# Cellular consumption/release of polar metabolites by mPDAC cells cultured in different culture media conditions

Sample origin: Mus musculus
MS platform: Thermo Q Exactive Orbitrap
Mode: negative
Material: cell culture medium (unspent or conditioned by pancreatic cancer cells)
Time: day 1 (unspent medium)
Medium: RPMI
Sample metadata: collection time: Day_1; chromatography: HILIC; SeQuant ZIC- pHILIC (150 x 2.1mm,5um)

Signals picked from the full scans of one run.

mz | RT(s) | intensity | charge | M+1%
233.926 | 526 | 1.4e5 | - | -
311.904 | 526 | 7.1e4 | - | -
370.872 | 526 | 5.7e4 | - | -
314.933 | 526 | 2.1e4 | - | -
351.863 | 526 | 2.0e4 | - | -
294.890 | 526 | 1.8e4 | - | -
228.934 | 527 | 6.5e4 | - | -
169.851 | 527 | 3.9e4 | - | -
94.994 | 527 | 2.7e4 | - | -
128.998 | 527 | 2.4e4 | - | -
234.923 | 528 | 9.0e4 | - | -
260.982 | 528 | 8.0e4 | - | -
212.052 | 528 | 5.9e4 | - | -
187.093 | 528 | 4.3e4 | - | -
167.853 | 528 | 2.8e4 | - | -
222.766 | 528 | 2.1e4 | - | -
267.020 | 528 | 1.8e4 | - | -
315.930 | 528 | 1.7e4 | - | -
236.006 | 529 | 2.0e5 | - | -
122.968 | 529 | 7.6e4 | - | -
258.984 | 529 | 7.0e4 | - | -
216.020 | 529 | 6.1e4 | - | -
167.022 | 529 | 4.2e4 | - | -
115.004 | 529 | 3.5e4 | - | -
125.901 | 529 | 3.4e4 | - | -
204.915 | 529 | 2.5e4 | - | -
380.865 | 529 | 2.4e4 | - | -
154.063 | 529 | 1.9e4 | - | -
298.916 | 531 | 6.9e4 | - | -
314.851 | 531 | 6.6e4 | - | -
194.941 | 531 | 5.3e4 | - | -
178.817 | 531 | 4.8e4 | - | -
134.974 | 531 | 3.1e4 | - | -
376.894 | 531 | 2.6e4 | - | -
127.898 | 531 | 2.1e4 | - | -
163.989 | 531 | 1.9e4 | - | -
277.933 | 531 | 1.8e4 | - | -
365.024 | 532 | 1.0e5 | - | -
410.840 | 532 | 9.4e4 | - | -
94.979 | 532 | 7.3e4 | - | -
